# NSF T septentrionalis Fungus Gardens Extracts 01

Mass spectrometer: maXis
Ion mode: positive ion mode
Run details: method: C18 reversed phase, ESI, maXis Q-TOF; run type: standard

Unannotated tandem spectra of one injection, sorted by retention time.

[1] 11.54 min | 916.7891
m/z & Intensity \\
617.511 & 1.00 \\
603.535 & 0.94 \\
639.273 & 0.68 \\
601.521 & 0.63 \\
913.721 & 0.46 \\
618.530 & 0.41 \\
914.750 & 0.38 \\
640.307 & 0.30 \\
618.502 & 0.30 \\
251.242 & 0.29 \\
856.727 & 0.29 \\
491.352 & 0.27 \\
183.059 & 0.26 \\
279.246 & 0.25 \\
591.260 & 0.24 \\
743.605 & 0.24 \\
339.290 & 0.22 \\
785.642 & 0.22 \\
240.125 & 0.21 \\
302.060 & 0.21 \\
507.452 & 0.21 \\
351.042 & 0.20 \\

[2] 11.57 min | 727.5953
m/z & Intensity \\
727.600 & 1.00 \\
685.416 & 0.28 \\
336.233 & 0.15 \\
296.170 & 0.15 \\
724.530 & 0.14 \\
378.316 & 0.12 \\
337.097 & 0.11 \\
310.316 & 0.11 \\
317.197 & 0.11 \\
319.276 & 0.10 \\
686.451 & 0.10 \\
335.218 & 0.10 \\
606.512 & 0.10 \\
261.179 & 0.09 \\
508.387 & 0.08 \\
709.654 & 0.06 \\
669.577 & 0.06 \\
708.613 & 0.06 \\

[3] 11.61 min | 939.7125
m/z & Intensity \\
881.754 & 1.00 \\
882.759 & 0.61 \\
355.069 & 0.46 \\
809.629 & 0.31 \\
937.753 & 0.27 \\
429.089 & 0.24 \\
699.552 & 0.15 \\
604.541 & 0.15 \\
311.098 & 0.14 \\
431.091 & 0.12 \\
852.539 & 0.12 \\
356.071 & 0.12 \\
446.119 & 0.12 \\
237.078 & 0.11 \\
658.504 & 0.11 \\
857.533 & 0.11 \\
882.818 & 0.11 \\
359.028 & 0.11 \\
505.373 & 0.11 \\
343.032 & 0.11 \\
415.034 & 0.11 \\
718.544 & 0.10 \\

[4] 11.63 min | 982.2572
m/z & Intensity \\
355.069 & 1.00 \\
299.063 & 0.35 \\
429.086 & 0.33 \\
923.760 & 0.25 \\
430.089 & 0.23 \\
356.070 & 0.21 \\
373.096 & 0.20 \\
359.023 & 0.17 \\
371.101 & 0.14 \\
360.030 & 0.13 \\
341.017 & 0.12 \\
445.115 & 0.11 \\
281.048 & 0.10 \\
357.077 & 0.10 \\
223.062 & 0.09 \\
297.086 & 0.09 \\
929.240 & 0.08 \\
431.103 & 0.08 \\
921.749 & 0.08 \\
922.751 & 0.07 \\
362.021 & 0.07 \\
300.057 & 0.07 \\

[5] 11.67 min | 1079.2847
m/z & Intensity \\
356.068 & 1.00 \\
355.069 & 0.84 \\
301.063 & 0.59 \\
357.067 & 0.59 \\
372.105 & 0.57 \\
1019.254 & 0.49 \\
1018.264 & 0.46 \\
373.100 & 0.44 \\
1017.247 & 0.42 \\
431.094 & 0.41 \\
358.066 & 0.36 \\
429.089 & 0.35 \\
1021.255 & 0.32 \\
361.026 & 0.32 \\
1020.268 & 0.32 \\
223.068 & 0.32 \\
374.099 & 0.30 \\
447.116 & 0.29 \\
432.096 & 0.27 \\
505.100 & 0.27 \\
285.007 & 0.27 \\
359.032 & 0.26 \\

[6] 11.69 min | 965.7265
m/z & Intensity \\
907.777 & 1.00 \\
908.764 & 0.38 \\
963.724 & 0.23 \\
882.757 & 0.21 \\
844.525 & 0.21 \\
239.104 & 0.20 \\
219.226 & 0.18 \\
652.448 & 0.18 \\
895.744 & 0.17 \\
373.098 & 0.16 \\
849.700 & 0.16 \\
537.268 & 0.13 \\
826.723 & 0.13 \\
881.755 & 0.13 \\
909.763 & 0.12 \\
588.438 & 0.12 \\
836.709 & 0.12 \\
716.297 & 0.11 \\
881.788 & 0.10 \\
913.668 & 0.10 \\
905.697 & 0.10 \\
487.372 & 0.10 \\

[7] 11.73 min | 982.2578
m/z & Intensity \\
355.069 & 1.00 \\
371.108 & 0.45 \\
299.063 & 0.39 \\
358.064 & 0.30 \\
429.095 & 0.29 \\
359.026 & 0.29 \\
357.076 & 0.27 \\
430.089 & 0.24 \\
445.119 & 0.24 \\
923.764 & 0.21 \\
356.075 & 0.20 \\
297.079 & 0.17 \\
300.060 & 0.15 \\
503.101 & 0.15 \\
415.035 & 0.14 \\
286.014 & 0.14 \\
318.228 & 0.14 \\
921.755 & 0.14 \\
924.750 & 0.13 \\
285.007 & 0.13 \\
327.132 & 0.12 \\
922.753 & 0.12 \\

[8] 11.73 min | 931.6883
m/z & Intensity \\
931.693 & 1.00 \\
929.702 & 0.77 \\
653.479 & 0.23 \\
911.720 & 0.20 \\
601.521 & 0.19 \\
603.531 & 0.17 \\
403.268 & 0.16 \\
603.304 & 0.16 \\
873.570 & 0.15 \\
927.588 & 0.15 \\
928.754 & 0.15 \\
574.401 & 0.15 \\
283.052 & 0.14 \\
355.065 & 0.14 \\
768.729 & 0.13 \\
357.195 & 0.13 \\
299.084 & 0.13 \\
599.511 & 0.13 \\
744.340 & 0.13 \\
613.489 & 0.13 \\
487.308 & 0.12 \\
622.485 & 0.12 \\

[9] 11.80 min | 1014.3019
m/z & Intensity \\
355.070 & 1.00 \\
359.027 & 0.61 \\
239.094 & 0.39 \\
285.010 & 0.35 \\
372.104 & 0.35 \\
429.078 & 0.29 \\
445.120 & 0.26 \\
371.109 & 0.23 \\
300.059 & 0.22 \\
299.063 & 0.21 \\
432.087 & 0.21 \\
223.058 & 0.21 \\
430.081 & 0.20 \\
596.941 & 0.19 \\
417.026 & 0.19 \\
521.127 & 0.18 \\
503.106 & 0.17 \\
281.047 & 0.17 \\
356.068 & 0.17 \\
1012.706 & 0.16 \\
378.342 & 0.14 \\
536.980 & 0.14 \\

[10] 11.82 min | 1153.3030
m/z & Intensity \\
355.070 & 1.00 \\
357.069 & 0.76 \\
356.069 & 0.61 \\
429.088 & 0.52 \\
373.098 & 0.51 \\
371.102 & 0.50 \\
430.089 & 0.38 \\
431.085 & 0.37 \\
372.102 & 0.37 \\
299.061 & 0.36 \\
359.027 & 0.28 \\
1151.288 & 0.25 \\
445.121 & 0.21 \\
447.120 & 0.20 \\
361.026 & 0.18 \\
358.068 & 0.18 \\
446.123 & 0.18 \\
300.062 & 0.16 \\
374.099 & 0.15 \\
432.090 & 0.15 \\
359.065 & 0.14 \\
360.027 & 0.13 \\

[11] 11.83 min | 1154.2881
m/z & Intensity \\
357.069 & 1.00 \\
355.072 & 0.94 \\
431.085 & 0.70 \\
1152.281 & 0.53 \\
373.098 & 0.53 \\
429.084 & 0.52 \\
371.099 & 0.51 \\
356.070 & 0.48 \\
299.064 & 0.47 \\
1154.277 & 0.46 \\
1151.285 & 0.45 \\
372.107 & 0.42 \\
358.068 & 0.41 \\
430.087 & 0.41 \\
374.095 & 0.34 \\
301.064 & 0.31 \\
359.067 & 0.31 \\
432.086 & 0.31 \\
361.027 & 0.29 \\
300.063 & 0.28 \\
360.030 & 0.23 \\
359.033 & 0.22 \\

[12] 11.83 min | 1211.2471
m/z & Intensity \\
1152.285 & 1.00 \\
1153.282 & 0.76 \\
1154.288 & 0.64 \\
1151.285 & 0.63 \\
1155.288 & 0.50 \\
1156.287 & 0.18 \\
543.118 & 0.11 \\
970.048 & 0.10 \\
361.028 & 0.08 \\
400.984 & 0.08 \\
1161.123 & 0.08 \\
542.133 & 0.08 \\
921.994 & 0.06 \\
1159.729 & 0.06 \\
1158.258 & 0.06 \\
541.145 & 0.06 \\
240.090 & 0.06 \\
655.122 & 0.05 \\
1128.499 & 0.05 \\
1087.165 & 0.05 \\
1157.213 & 0.05 \\
892.998 & 0.04 \\

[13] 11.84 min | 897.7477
m/z & Intensity \\
895.737 & 1.00 \\
897.751 & 0.61 \\
319.228 & 0.11 \\
500.238 & 0.08 \\
642.519 & 0.07 \\
605.371 & 0.07 \\
747.028 & 0.06 \\
605.549 & 0.06 \\
625.798 & 0.05 \\
754.615 & 0.05 \\
639.487 & 0.04 \\
853.656 & 0.04 \\

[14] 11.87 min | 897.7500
m/z & Intensity \\
895.739 & 1.00 \\
897.748 & 0.75 \\
641.502 & 0.12 \\
321.235 & 0.10 \\
265.247 & 0.08 \\
290.290 & 0.07 \\
240.241 & 0.07 \\
639.498 & 0.07 \\
577.503 & 0.07 \\
577.543 & 0.06 \\
829.693 & 0.06 \\
615.494 & 0.06 \\
775.604 & 0.06 \\
825.683 & 0.06 \\
813.631 & 0.05 \\
275.203 & 0.05 \\
698.555 & 0.05 \\
863.760 & 0.05 \\
409.383 & 0.05 \\
552.257 & 0.05 \\
894.835 & 0.05 \\
616.499 & 0.05 \\

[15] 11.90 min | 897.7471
m/z & Intensity \\
897.746 & 1.00 \\
895.735 & 0.94 \\
639.494 & 0.10 \\
319.222 & 0.09 \\
615.487 & 0.09 \\
613.563 & 0.09 \\
894.727 & 0.09 \\
641.505 & 0.08 \\
576.499 & 0.08 \\
603.557 & 0.08 \\
604.532 & 0.07 \\
539.239 & 0.07 \\
617.504 & 0.06 \\
640.536 & 0.06 \\
771.594 & 0.06 \\
392.195 & 0.06 \\
476.330 & 0.06 \\
599.529 & 0.05 \\
614.491 & 0.05 \\
783.609 & 0.05 \\
412.373 & 0.05 \\
197.113 & 0.05 \\

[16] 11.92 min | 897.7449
m/z & Intensity \\
895.733 & 1.00 \\
897.752 & 0.70 \\
603.542 & 0.13 \\
640.499 & 0.10 \\
713.915 & 0.08 \\
604.552 & 0.08 \\
615.502 & 0.08 \\
893.732 & 0.07 \\
318.209 & 0.07 \\
675.425 & 0.07 \\
641.500 & 0.06 \\
522.448 & 0.06 \\
617.509 & 0.06 \\
867.224 & 0.06 \\
766.603 & 0.06 \\
321.231 & 0.06 \\
713.093 & 0.06 \\
247.248 & 0.05 \\
339.285 & 0.05 \\
475.384 & 0.05 \\
577.511 & 0.05 \\
627.488 & 0.05 \\

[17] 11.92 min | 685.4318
m/z & Intensity \\
685.431 & 1.00 \\
359.031 & 0.18 \\
617.393 & 0.15 \\
665.660 & 0.13 \\
360.032 & 0.11 \\
299.054 & 0.11 \\
625.457 & 0.11 \\
442.114 & 0.11 \\
390.250 & 0.10 \\
408.383 & 0.10 \\
227.199 & 0.09 \\
553.341 & 0.09 \\
519.376 & 0.08 \\
665.721 & 0.08 \\
681.716 & 0.08 \\
630.500 & 0.07 \\
654.141 & 0.07 \\
507.010 & 0.06 \\
639.424 & 0.05 \\

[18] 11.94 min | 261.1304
m/z & Intensity \\
261.133 & 1.00 \\
249.132 & 0.09 \\
219.956 & 0.08 \\
205.114 & 0.07 \\
203.093 & 0.06 \\

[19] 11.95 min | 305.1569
m/z & Intensity \\
305.156 & 1.00 \\
278.099 & 0.13 \\
217.114 & 0.11 \\
257.129 & 0.09 \\
303.155 & 0.09 \\
220.074 & 0.09 \\
303.134 & 0.06 \\
303.207 & 0.05 \\

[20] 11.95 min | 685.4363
m/z & Intensity \\
685.429 & 1.00 \\
314.301 & 0.23 \\
340.276 & 0.22 \\
682.627 & 0.17 \\
665.956 & 0.16 \\
682.216 & 0.14 \\
475.282 & 0.13 \\
300.284 & 0.12 \\
360.034 & 0.12 \\
291.207 & 0.12 \\
614.425 & 0.12 \\
371.085 & 0.11 \\
647.301 & 0.11 \\
587.453 & 0.10 \\
297.144 & 0.10 \\
683.511 & 0.09 \\
681.026 & 0.07 \\
608.397 & 0.07 \\
429.091 & 0.05 \\

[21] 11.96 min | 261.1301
m/z & Intensity \\
261.127 & 1.00 \\
184.095 & 0.19 \\

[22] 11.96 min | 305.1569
m/z & Intensity \\
305.157 & 1.00 \\
274.172 & 0.11 \\
215.889 & 0.10 \\
234.194 & 0.07 \\
198.103 & 0.07 \\
238.878 & 0.05 \\

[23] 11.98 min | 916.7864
m/z & Intensity \\
617.514 & 1.00 \\
603.524 & 0.87 \\
618.523 & 0.71 \\
604.537 & 0.40 \\
601.518 & 0.38 \\
319.251 & 0.35 \\
339.291 & 0.31 \\
914.755 & 0.28 \\
913.694 & 0.26 \\
261.223 & 0.25 \\
783.593 & 0.25 \\
605.541 & 0.24 \\
237.146 & 0.23 \\
913.753 & 0.22 \\
637.478 & 0.21 \\
639.281 & 0.20 \\
341.288 & 0.19 \\
812.667 & 0.19 \\
417.295 & 0.18 \\
587.431 & 0.18 \\
517.445 & 0.18 \\
651.283 & 0.18 \\

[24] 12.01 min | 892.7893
m/z & Intensity \\
577.521 & 1.00 \\
603.523 & 0.78 \\
601.524 & 0.74 \\
575.497 & 0.72 \\
617.519 & 0.70 \\
313.271 & 0.63 \\
618.508 & 0.51 \\
639.521 & 0.43 \\
857.763 & 0.40 \\
591.489 & 0.40 \\
591.542 & 0.40 \\
356.279 & 0.31 \\
663.443 & 0.31 \\
615.478 & 0.30 \\
841.242 & 0.30 \\
245.222 & 0.28 \\
319.220 & 0.26 \\
263.251 & 0.26 \\
297.241 & 0.25 \\
611.257 & 0.24 \\
889.745 & 0.23 \\
583.228 & 0.22 \\

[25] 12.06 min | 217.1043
m/z & Intensity \\
217.104 & 1.00 \\
173.085 & 0.14 \\
215.160 & 0.12 \\
176.116 & 0.10 \\
215.122 & 0.09 \\
122.048 & 0.04 \\

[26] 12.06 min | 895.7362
m/z & Intensity \\
895.737 & 1.00 \\
578.522 & 0.15 \\
601.519 & 0.12 \\
617.527 & 0.10 \\
602.529 & 0.10 \\
893.729 & 0.08 \\
359.029 & 0.08 \\
892.720 & 0.08 \\
252.147 & 0.07 \\
575.490 & 0.07 \\
577.532 & 0.06 \\
494.392 & 0.06 \\
583.255 & 0.06 \\
339.284 & 0.06 \\
448.960 & 0.06 \\
474.703 & 0.06 \\
839.732 & 0.06 \\
616.498 & 0.06 \\
321.253 & 0.06 \\
891.691 & 0.06 \\
473.852 & 0.05 \\
849.555 & 0.05 \\

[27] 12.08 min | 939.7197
m/z & Intensity \\
881.761 & 1.00 \\
882.749 & 0.44 \\
809.637 & 0.32 \\
883.753 & 0.21 \\
605.550 & 0.13 \\
827.444 & 0.12 \\
793.415 & 0.12 \\
641.276 & 0.12 \\
727.601 & 0.11 \\
603.539 & 0.11 \\
272.044 & 0.11 \\
640.508 & 0.10 \\
723.488 & 0.10 \\
741.158 & 0.10 \\
762.561 & 0.10 \\
664.383 & 0.10 \\
699.553 & 0.09 \\
791.205 & 0.09 \\
882.837 & 0.09 \\
347.935 & 0.09 \\
937.746 & 0.09 \\
700.575 & 0.09 \\

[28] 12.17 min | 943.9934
m/z & Intensity \\
682.638 & 1.00 \\
943.981 & 0.75 \\
683.633 & 0.54 \\
665.633 & 0.21 \\
326.279 & 0.12 \\
282.274 & 0.12 \\
685.632 & 0.12 \\
733.515 & 0.11 \\
834.410 & 0.11 \\
680.640 & 0.11 \\
639.070 & 0.11 \\
340.284 & 0.11 \\
314.196 & 0.10 \\
799.769 & 0.10 \\
285.843 & 0.10 \\
442.397 & 0.10 \\
817.972 & 0.10 \\
802.506 & 0.09 \\
520.708 & 0.09 \\
430.755 & 0.09 \\
585.837 & 0.09 \\
698.906 & 0.09 \\

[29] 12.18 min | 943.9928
m/z & Intensity \\
682.634 & 1.00 \\
943.992 & 0.47 \\
683.638 & 0.46 \\
664.625 & 0.15 \\
665.655 & 0.12 \\
300.289 & 0.11 \\
647.607 & 0.10 \\
282.276 & 0.09 \\
478.057 & 0.09 \\
595.581 & 0.09 \\
666.645 & 0.08 \\
455.317 & 0.08 \\
624.538 & 0.08 \\
242.029 & 0.08 \\
610.768 & 0.08 \\
493.805 & 0.07 \\
531.864 & 0.07 \\
536.616 & 0.07 \\
423.269 & 0.07 \\
501.011 & 0.07 \\
605.070 & 0.07 \\
736.255 & 0.07 \\

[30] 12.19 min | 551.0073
m/z & Intensity \\
545.957 & 1.00 \\
385.462 & 0.77 \\
423.468 & 0.75 \\
238.956 & 0.62 \\
310.013 & 0.60 \\
278.857 & 0.59 \\
420.860 & 0.53 \\
397.974 & 0.52 \\
462.913 & 0.52 \\
403.058 & 0.48 \\
399.468 & 0.48 \\
176.039 & 0.46 \\
395.453 & 0.45 \\
543.952 & 0.44 \\
523.953 & 0.42 \\
451.980 & 0.41 \\
294.157 & 0.41 \\
324.798 & 0.41 \\
423.038 & 0.41 \\
454.972 & 0.41 \\
544.906 & 0.40 \\
315.952 & 0.40 \\

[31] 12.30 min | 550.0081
m/z & Intensity \\
545.960 & 1.00 \\
431.970 & 0.91 \\
505.234 & 0.91 \\
433.268 & 0.80 \\
384.447 & 0.78 \\
498.497 & 0.78 \\
440.982 & 0.77 \\
431.774 & 0.74 \\
247.932 & 0.72 \\
417.104 & 0.70 \\
356.949 & 0.69 \\
441.504 & 0.69 \\
340.888 & 0.68 \\
379.210 & 0.67 \\
414.720 & 0.67 \\
499.730 & 0.61 \\
509.074 & 0.61 \\
463.299 & 0.61 \\
475.273 & 0.61 \\
424.715 & 0.60 \\
433.947 & 0.59 \\
403.063 & 0.58 \\

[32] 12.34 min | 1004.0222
m/z & Intensity \\
943.991 & 1.00 \\
774.623 & 0.16 \\
945.002 & 0.16 \\
808.182 & 0.11 \\
217.891 & 0.10 \\
357.795 & 0.10 \\
448.747 & 0.08 \\
827.176 & 0.08 \\
790.023 & 0.08 \\
732.396 & 0.08 \\
827.347 & 0.08 \\
709.169 & 0.08 \\
764.461 & 0.07 \\
365.819 & 0.07 \\
426.938 & 0.07 \\
624.086 & 0.07 \\
461.783 & 0.07 \\
486.248 & 0.07 \\
401.123 & 0.06 \\
253.909 & 0.06 \\
434.773 & 0.06 \\
316.905 & 0.06 \\

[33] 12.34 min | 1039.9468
m/z & Intensity \\
1021.929 & 1.00 \\
1039.948 & 0.78 \\
995.963 & 0.49 \\
1022.943 & 0.42 \\
977.925 & 0.27 \\
248.896 & 0.22 \\
1005.965 & 0.22 \\
977.974 & 0.21 \\
798.205 & 0.21 \\
230.882 & 0.20 \\
306.912 & 0.20 \\
901.892 & 0.18 \\
1011.936 & 0.18 \\
853.885 & 0.16 \\
877.825 & 0.16 \\
898.985 & 0.16 \\
214.921 & 0.16 \\
1007.015 & 0.15 \\
190.864 & 0.14 \\
236.910 & 0.13 \\
1001.883 & 0.13 \\
894.508 & 0.12 \\

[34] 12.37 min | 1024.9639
m/z & Intensity \\
1001.941 & 1.00 \\
1003.932 & 0.46 \\
1002.948 & 0.38 \\
985.921 & 0.25 \\
1011.921 & 0.20 \\
983.931 & 0.19 \\
922.016 & 0.16 \\
1012.914 & 0.16 \\
1013.933 & 0.15 \\
821.563 & 0.15 \\
284.970 & 0.15 \\
923.005 & 0.14 \\
735.624 & 0.14 \\
500.751 & 0.13 \\
270.925 & 0.13 \\
411.230 & 0.13 \\
511.189 & 0.12 \\
508.804 & 0.11 \\
344.880 & 0.11 \\
1011.981 & 0.11 \\
1005.011 & 0.10 \\
1002.245 & 0.10 \\

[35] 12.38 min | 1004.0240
m/z & Intensity \\
943.990 & 1.00 \\
944.993 & 0.18 \\
922.020 & 0.13 \\
945.998 & 0.12 \\
818.563 & 0.12 \\
801.092 & 0.11 \\
923.003 & 0.10 \\
289.927 & 0.10 \\
971.038 & 0.10 \\
799.164 & 0.10 \\
810.633 & 0.09 \\
808.001 & 0.08 \\
210.972 & 0.08 \\
944.182 & 0.08 \\
486.763 & 0.08 \\
816.744 & 0.08 \\
946.052 & 0.07 \\
811.014 & 0.07 \\
923.648 & 0.07 \\
836.970 & 0.07 \\
821.418 & 0.07 \\
907.671 & 0.07 \\

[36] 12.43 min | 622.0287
m/z & Intensity \\
622.031 & 1.00 \\
540.015 & 0.27 \\
541.009 & 0.20 \\
468.771 & 0.18 \\
305.810 & 0.13 \\
204.901 & 0.13 \\
490.806 & 0.11 \\
393.965 & 0.11 \\
441.894 & 0.11 \\
491.040 & 0.11 \\
561.748 & 0.11 \\
410.808 & 0.10 \\
370.762 & 0.10 \\
475.994 & 0.10 \\
431.985 & 0.08 \\
497.717 & 0.08 \\
523.119 & 0.08 \\
404.766 & 0.08 \\
440.761 & 0.08 \\
537.040 & 0.08 \\
585.734 & 0.08 \\
388.873 & 0.08 \\

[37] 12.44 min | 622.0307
m/z & Intensity \\
622.024 & 1.00 \\
455.198 & 0.21 \\
540.013 & 0.20 \\
403.957 & 0.18 \\
420.757 & 0.17 \\
351.971 & 0.16 \\
512.218 & 0.16 \\
480.705 & 0.16 \\
457.264 & 0.14 \\
531.048 & 0.14 \\
238.002 & 0.13 \\
421.306 & 0.13 \\
479.221 & 0.13 \\
385.237 & 0.13 \\
558.018 & 0.13 \\
460.492 & 0.13 \\
547.745 & 0.12 \\
603.068 & 0.12 \\
457.788 & 0.12 \\
437.737 & 0.12 \\
540.305 & 0.12 \\
605.151 & 0.12 \\

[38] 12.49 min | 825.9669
m/z & Intensity \\
825.963 & 1.00 \\
584.403 & 0.23 \\
634.890 & 0.19 \\
416.425 & 0.16 \\
821.994 & 0.16 \\
491.347 & 0.15 \\
428.796 & 0.15 \\
477.970 & 0.14 \\
641.253 & 0.13 \\
655.226 & 0.13 \\
718.740 & 0.13 \\
625.726 & 0.12 \\
538.650 & 0.12 \\
352.798 & 0.12 \\
405.045 & 0.11 \\
581.922 & 0.11 \\
718.371 & 0.09 \\
519.826 & 0.09 \\
647.661 & 0.08 \\
438.812 & 0.07 \\
730.780 & 0.07 \\
621.742 & 0.06 \\

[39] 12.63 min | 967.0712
m/z & Intensity \\
922.006 & 1.00 \\
923.030 & 0.19 \\
523.951 & 0.16 \\
922.429 & 0.11 \\
517.954 & 0.11 \\
413.874 & 0.11 \\
877.632 & 0.09 \\
677.966 & 0.09 \\
668.963 & 0.09 \\
790.033 & 0.08 \\
730.584 & 0.08 \\
712.621 & 0.08 \\
765.216 & 0.08 \\
724.566 & 0.07 \\
423.141 & 0.07 \\
691.935 & 0.07 \\
774.680 & 0.07 \\
809.005 & 0.07 \\
821.859 & 0.07 \\
857.492 & 0.06 \\
741.788 & 0.06 \\
839.552 & 0.06 \\

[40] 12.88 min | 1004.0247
m/z & Intensity \\
943.991 & 1.00 \\
944.972 & 0.24 \\
922.010 & 0.14 \\
761.694 & 0.14 \\
874.615 & 0.10 \\
527.028 & 0.09 \\
607.148 & 0.09 \\
433.688 & 0.08 \\
378.943 & 0.08 \\
881.348 & 0.08 \\
781.804 & 0.08 \\
807.643 & 0.08 \\
961.937 & 0.06 \\
514.888 & 0.06 \\
816.541 & 0.06 \\
748.725 & 0.06 \\
690.092 & 0.06 \\
946.007 & 0.06 \\
603.851 & 0.06 \\
786.427 & 0.05 \\
460.705 & 0.05 \\
799.533 & 0.05 \\

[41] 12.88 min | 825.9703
m/z & Intensity \\
825.976 & 1.00 \\
417.320 & 0.17 \\
697.626 & 0.17 \\
822.011 & 0.14 \\
688.698 & 0.13 \\
600.706 & 0.12 \\
672.669 & 0.11 \\
561.804 & 0.11 \\
520.897 & 0.11 \\
631.632 & 0.10 \\
407.015 & 0.09 \\
372.979 & 0.09 \\
397.780 & 0.09 \\
695.949 & 0.08 \\
382.949 & 0.08 \\
711.000 & 0.07 \\
447.069 & 0.07 \\
823.021 & 0.07 \\
543.040 & 0.06 \\
574.515 & 0.06 \\
621.829 & 0.05 \\
490.898 & 0.04 \\

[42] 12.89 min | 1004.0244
m/z & Intensity \\
943.997 & 1.00 \\
944.986 & 0.23 \\
731.752 & 0.13 \\
380.924 & 0.11 \\
692.648 & 0.09 \\
528.496 & 0.08 \\
582.769 & 0.08 \\
705.797 & 0.08 \\
669.689 & 0.08 \\
702.946 & 0.07 \\
829.974 & 0.07 \\
735.944 & 0.07 \\
795.001 & 0.06 \\
946.013 & 0.06 \\
567.958 & 0.06 \\
576.861 & 0.06 \\
647.758 & 0.06 \\
775.685 & 0.05 \\
766.617 & 0.05 \\
762.641 & 0.05 \\
622.778 & 0.05 \\
929.590 & 0.05 \\

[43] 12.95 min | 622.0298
m/z & Intensity \\
622.022 & 1.00 \\
475.993 & 0.17 \\
558.016 & 0.14 \\
393.980 & 0.11 \\
478.892 & 0.11 \\
331.005 & 0.11 \\
239.105 & 0.10 \\
547.513 & 0.10 \\
556.930 & 0.10 \\
432.877 & 0.09 \\
567.910 & 0.09 \\
385.039 & 0.09 \\
447.893 & 0.09 \\
539.989 & 0.09 \\
518.149 & 0.08 \\
310.970 & 0.08 \\
466.785 & 0.07 \\
382.770 & 0.07 \\
393.730 & 0.06 \\
372.844 & 0.05 \\
415.973 & 0.05 \\
559.010 & 0.04 \\

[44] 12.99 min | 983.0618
m/z & Intensity \\
922.008 & 1.00 \\
444.885 & 0.21 \\
944.025 & 0.20 \\
738.222 & 0.17 \\
822.861 & 0.16 \\
923.016 & 0.16 \\
553.836 & 0.13 \\
674.287 & 0.13 \\
770.682 & 0.13 \\
924.025 & 0.12 \\
730.903 & 0.12 \\
754.772 & 0.11 \\
945.027 & 0.11 \\
585.988 & 0.11 \\
632.798 & 0.10 \\
671.870 & 0.10 \\
726.988 & 0.10 \\
825.770 & 0.09 \\
740.813 & 0.09 \\
844.372 & 0.09 \\
795.924 & 0.09 \\
648.733 & 0.08 \\

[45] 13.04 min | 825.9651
m/z & Intensity \\
825.971 & 1.00 \\
572.248 & 0.14 \\
595.742 & 0.08 \\
611.617 & 0.07 \\
598.706 & 0.07 \\
693.978 & 0.07 \\
629.718 & 0.07 \\
615.849 & 0.07 \\
424.867 & 0.06 \\
612.860 & 0.06 \\
554.739 & 0.06 \\
532.851 & 0.05 \\
528.867 & 0.05 \\
298.903 & 0.05 \\
612.706 & 0.05 \\
695.756 & 0.05 \\
614.792 & 0.04 \\
500.054 & 0.04 \\
822.015 & 0.03 \\

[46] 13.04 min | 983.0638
m/z & Intensity \\
922.009 & 1.00 \\
943.992 & 0.30 \\
923.016 & 0.20 \\
404.159 & 0.16 \\
578.527 & 0.14 \\
944.243 & 0.13 \\
672.768 & 0.11 \\
614.622 & 0.10 \\
520.982 & 0.10 \\
405.808 & 0.09 \\
789.730 & 0.09 \\
526.694 & 0.06 \\
637.744 & 0.06 \\
728.644 & 0.05 \\

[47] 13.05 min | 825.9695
m/z & Intensity \\
825.967 & 1.00 \\
690.124 & 0.12 \\
385.862 & 0.12 \\
516.877 & 0.12 \\
699.769 & 0.11 \\
510.907 & 0.11 \\
721.743 & 0.11 \\
659.716 & 0.10 \\
601.068 & 0.10 \\
664.231 & 0.10 \\
822.018 & 0.09 \\
627.734 & 0.09 \\
629.701 & 0.08 \\
759.654 & 0.08 \\
823.177 & 0.08 \\
436.818 & 0.08 \\
631.117 & 0.07 \\
677.047 & 0.07 \\
463.135 & 0.07 \\
462.778 & 0.06 \\
581.930 & 0.06 \\
823.022 & 0.06 \\

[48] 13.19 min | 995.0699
m/z & Intensity \\
922.010 & 1.00 \\
923.028 & 0.19 \\
397.905 & 0.19 \\
779.613 & 0.16 \\
383.335 & 0.15 \\
361.043 & 0.14 \\
605.255 & 0.13 \\
782.755 & 0.11 \\
636.781 & 0.10 \\
765.517 & 0.10 \\
768.614 & 0.10 \\
874.881 & 0.09 \\
864.609 & 0.09 \\
915.911 & 0.09 \\
775.177 & 0.09 \\
754.812 & 0.09 \\
620.174 & 0.08 \\
739.018 & 0.07 \\
929.592 & 0.07 \\
759.217 & 0.07 \\
696.841 & 0.06 \\
503.102 & 0.06 \\

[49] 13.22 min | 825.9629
m/z & Intensity \\
825.958 & 1.00 \\
434.287 & 0.15 \\
617.787 & 0.15 \\
679.329 & 0.15 \\
738.967 & 0.12 \\
650.775 & 0.12 \\
694.952 & 0.12 \\
699.183 & 0.12 \\
710.890 & 0.11 \\
565.083 & 0.11 \\
329.003 & 0.10 \\
585.815 & 0.10 \\
696.727 & 0.09 \\
468.763 & 0.09 \\
628.573 & 0.08 \\
823.018 & 0.08 \\
824.009 & 0.08 \\
567.774 & 0.08 \\
622.865 & 0.07 \\
793.118 & 0.07 \\
631.606 & 0.06 \\
822.093 & 0.06 \\

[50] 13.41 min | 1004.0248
m/z & Intensity \\
943.993 & 1.00 \\
944.988 & 0.22 \\
503.936 & 0.13 \\
704.950 & 0.12 \\
627.589 & 0.11 \\
922.037 & 0.09 \\
467.897 & 0.08 \\
539.502 & 0.08 \\
704.677 & 0.08 \\
469.952 & 0.07 \\
785.558 & 0.07 \\
551.880 & 0.07 \\
855.550 & 0.07 \\
790.527 & 0.07 \\
507.496 & 0.07 \\
944.453 & 0.06 \\
458.099 & 0.06 \\
760.743 & 0.06 \\
476.987 & 0.06 \\
803.913 & 0.06 \\
297.197 & 0.06 \\
833.912 & 0.05 \\

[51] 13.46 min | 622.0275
m/z & Intensity \\
622.025 & 1.00 \\
540.010 & 0.19 \\
477.988 & 0.16 \\
390.987 & 0.13 \\
270.068 & 0.13 \\
393.968 & 0.13 \\
313.985 & 0.11 \\
558.022 & 0.11 \\
342.753 & 0.11 \\
447.881 & 0.10 \\
443.389 & 0.10 \\
413.983 & 0.09 \\
433.749 & 0.09 \\
395.961 & 0.09 \\
229.038 & 0.09 \\
303.212 & 0.09 \\
509.207 & 0.07 \\
564.888 & 0.07 \\
407.900 & 0.07 \\
610.832 & 0.05 \\

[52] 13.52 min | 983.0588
m/z & Intensity \\
922.003 & 1.00 \\
488.860 & 0.25 \\
370.111 & 0.23 \\
944.006 & 0.23 \\
317.027 & 0.22 \\
642.302 & 0.17 \\
685.202 & 0.16 \\
650.808 & 0.15 \\
726.559 & 0.15 \\
542.960 & 0.14 \\
504.110 & 0.13 \\
944.998 & 0.11 \\
299.064 & 0.11 \\
923.056 & 0.11 \\
736.813 & 0.10 \\
178.960 & 0.10 \\
704.874 & 0.10 \\
860.209 & 0.10 \\
876.948 & 0.10 \\
675.751 & 0.09 \\
770.189 & 0.09 \\
712.623 & 0.09 \\

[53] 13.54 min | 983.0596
m/z & Intensity \\
922.009 & 1.00 \\
944.003 & 0.22 \\
564.467 & 0.17 \\
949.979 & 0.14 \\
381.396 & 0.13 \\
923.002 & 0.13 \\
452.891 & 0.13 \\
571.760 & 0.12 \\
401.121 & 0.10 \\
858.528 & 0.10 \\
643.352 & 0.10 \\
702.275 & 0.10 \\
712.219 & 0.10 \\
737.649 & 0.09 \\
767.872 & 0.09 \\
721.822 & 0.09 \\
790.741 & 0.08 \\
831.712 & 0.08 \\
884.806 & 0.07 \\
680.646 & 0.07 \\
295.992 & 0.07 \\
856.794 & 0.07 \\

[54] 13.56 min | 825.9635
m/z & Intensity \\
825.970 & 1.00 \\
822.023 & 0.13 \\
506.909 & 0.13 \\
610.870 & 0.13 \\
630.811 & 0.13 \\
691.790 & 0.09 \\
460.864 & 0.08 \\
662.850 & 0.08 \\
683.200 & 0.08 \\
681.952 & 0.07 \\
791.681 & 0.07 \\
720.831 & 0.06 \\
679.859 & 0.04 \\

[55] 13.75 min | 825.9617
m/z & Intensity \\
825.966 & 1.00 \\
822.005 & 0.18 \\
275.020 & 0.14 \\
504.876 & 0.12 \\
575.853 & 0.10 \\
492.896 & 0.09 \\
671.654 & 0.09 \\
823.026 & 0.09 \\
664.909 & 0.09 \\
534.875 & 0.09 \\
468.897 & 0.08 \\
726.016 & 0.08 \\
426.779 & 0.08 \\
594.091 & 0.07 \\
604.759 & 0.07 \\
488.802 & 0.07 \\
658.874 & 0.07 \\
573.644 & 0.06 \\
689.648 & 0.06 \\
637.966 & 0.06 \\
509.960 & 0.06 \\
693.998 & 0.06 \\

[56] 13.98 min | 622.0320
m/z & Intensity \\
622.026 & 1.00 \\
540.012 & 0.25 \\
331.834 & 0.12 \\
292.922 & 0.12 \\
381.915 & 0.11 \\
444.905 & 0.10 \\
267.939 & 0.10 \\
376.771 & 0.10 \\
362.907 & 0.10 \\
455.997 & 0.09 \\
327.885 & 0.09 \\
444.161 & 0.09 \\
468.842 & 0.08 \\
429.110 & 0.08 \\
459.991 & 0.08 \\
393.010 & 0.07 \\
434.681 & 0.07 \\
350.968 & 0.06 \\
416.162 & 0.06 \\
452.884 & 0.06 \\
467.810 & 0.06 \\
449.767 & 0.06 \\

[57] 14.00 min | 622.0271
m/z & Intensity \\
622.029 & 1.00 \\
540.007 & 0.43 \\
451.836 & 0.18 \\
356.978 & 0.11 \\
455.994 & 0.10 \\
478.741 & 0.10 \\
362.774 & 0.09 \\
427.039 & 0.09 \\
261.142 & 0.09 \\
377.028 & 0.09 \\
380.015 & 0.09 \\
547.951 & 0.09 \\
390.290 & 0.08 \\
477.982 & 0.08 \\
341.237 & 0.08 \\
378.742 & 0.07 \\
427.804 & 0.07 \\
398.959 & 0.06 \\
470.762 & 0.06 \\
313.197 & 0.06 \\
353.970 & 0.05 \\
182.041 & 0.04 \\
